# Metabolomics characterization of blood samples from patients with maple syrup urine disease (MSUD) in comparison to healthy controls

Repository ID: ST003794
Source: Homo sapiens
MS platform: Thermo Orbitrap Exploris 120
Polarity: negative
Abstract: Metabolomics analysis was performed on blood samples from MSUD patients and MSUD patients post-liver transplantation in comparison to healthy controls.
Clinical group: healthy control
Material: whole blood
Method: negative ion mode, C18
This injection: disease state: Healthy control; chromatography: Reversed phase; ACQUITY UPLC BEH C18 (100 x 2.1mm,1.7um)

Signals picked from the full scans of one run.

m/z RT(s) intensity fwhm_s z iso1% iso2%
293.1793 132 2.7e6 3 1 15 5
397.2266 132 1.3e6 3 1 19 -
225.1860 133 6.1e6 1 1 14 1
100.9336 133 4.5e6 6 - - -
255.2330 133 3.0e6 11 - - -
674.1834 134 3.7e6 4 1 41 10
646.1886 134 8.2e5 3 1 37 -
838.5604 134 1.1e6 21 - - -
301.2174 135 4.4e6 3 1 22 2
602.3466 135 3.4e6 3 1 34 6
500.2784 135 2.5e6 3 1 26 4
552.3309 135 9.4e5 3 1 29 -
251.2017 135 8.8e5 4 1 17 -
339.1998 135 1.6e7 4 1 19 4
271.2279 135 2.1e6 4 1 18 -
89.0244 136 8.4e5 4 - - -
277.2173 137 2.4e7 4 1 19 2
578.3463 137 1.3e7 3 1 29 6
564.3309 137 3.0e6 3 1 30 6
141.0169 137 2.4e6 19 - - -
767.2423 137 2.1e6 4 1 45 -
337.2056 137 9.7e5 3 1 19 -
695.3120 137 6.8e6 3 1 38 8
145.9630 137 2.9e6 6 - - -
698.2866 137 2.3e6 3 1 38 9
681.2964 137 2.2e6 3 1 36 8
476.2784 137 2.1e6 3 1 28 4
126.9646 137 8.8e5 4 - - -
327.2330 137 1.2e7 3 1 23 3
130.9442 137 3.9e6 7 - - -
417.2106 137 1.1e6 4 1 26 -
104.0208 138 8.5e5 2 - - -
377.2729 139 8.4e5 23 - - -
391.2886 139 3.1e6 38 - - -
227.2016 140 1.2e7 2 1 15 1
303.2329 141 8.3e7 3 1 22 2
409.2574 141 2.4e6 3 1 25 -
408.2611 141 1.2e6 2 1 17 48
607.4734 141 1.1e6 2 1 43 9
80.9168 141 9.8e5 36 - - -
78.9189 141 9.2e5 39 - - -
126.9646 141 9.3e5 2 - - -
253.2173 141 3.9e7 3 1 17 1
329.2487 141 8.0e6 4 1 22 -
100.9336 141 4.2e6 5 - - -
445.3324 141 3.3e6 5 1 28 -
868.6073 141 1.3e6 16 - - -
145.9630 143 3.0e6 5 - - -
537.4162 143 2.4e6 4 1 37 -
467.3743 143 2.0e6 5 1 32 5
89.0244 143 1.1e6 7 - - -
583.4734 143 8.7e5 2 1 36 -
554.3463 143 4.1e7 3 1 27 5
540.3309 143 7.8e6 4 1 28 5
361.2360 143 2.4e6 4 1 24 -
539.4321 143 1.7e6 5 1 41 9
384.2612 143 1.3e6 4 1 19 42
69.8084 143 1.1e6 3 - - -
557.3210 143 8.3e5 4 1 33 -
279.2328 144 3.2e8 3 1 20 2
559.4733 144 7.2e6 2 1 37 9
774.5654 144 1.1e6 2 1 51 -
385.2575 144 3.0e6 4 1 19 -
452.2784 144 2.5e6 3 1 21 -
611.5077 144 9.2e5 4 - - -
580.3621 144 6.9e6 3 1 30 6
478.2940 144 2.3e6 3 1 26 -
566.3465 144 1.5e6 2 1 33 -
591.4632 144 8.6e5 6 - - -
447.3481 145 1.6e6 8 1 32 -
774.5445 145 8.8e5 14 1 47 -
299.2593 145 1.1e6 4 - - -
145.9630 146 3.0e6 3 - - -
305.2487 146 9.0e6 4 1 21 2
241.2173 146 3.0e6 2 1 18 -
89.0244 147 1.2e6 7 - - -
267.2330 147 4.1e6 4 1 20 2
141.0169 147 3.0e6 3 - - -
105.0172 147 1.2e6 3 - - -
473.3638 147 8.3e5 5 1 39 -
130.9442 148 3.3e6 7 - - -
436.2835 148 1.8e6 3 1 24 4
331.2643 148 9.1e6 3 1 24 2
733.5504 148 2.1e6 7 1 43 10
759.5658 148 2.0e6 7 1 46 -
462.2992 148 1.1e6 3 1 28 -
105.0172 149 1.2e6 3 - - -
100.9336 152 4.5e6 9 - - -
317.2505 152 1.2e6 5 - - -
361.2575 152 1.2e6 2 1 18 -
511.4733 152 6.2e6 2 1 33 8
255.2328 152 3.9e8 4 1 18 1
337.2362 152 4.5e6 3 1 18 -
100.9336 152 5.3e6 1 - - -
593.4789 152 3.5e6 7 - - -
355.1582 152 1.2e6 3 - - -
256.2327 152 1.2e6 2 - - -
301.2386 152 1.1e6 4 1 19 -
127.0013 152 1.0e6 21 - - -
766.5393 153 3.2e6 13 1 46 -
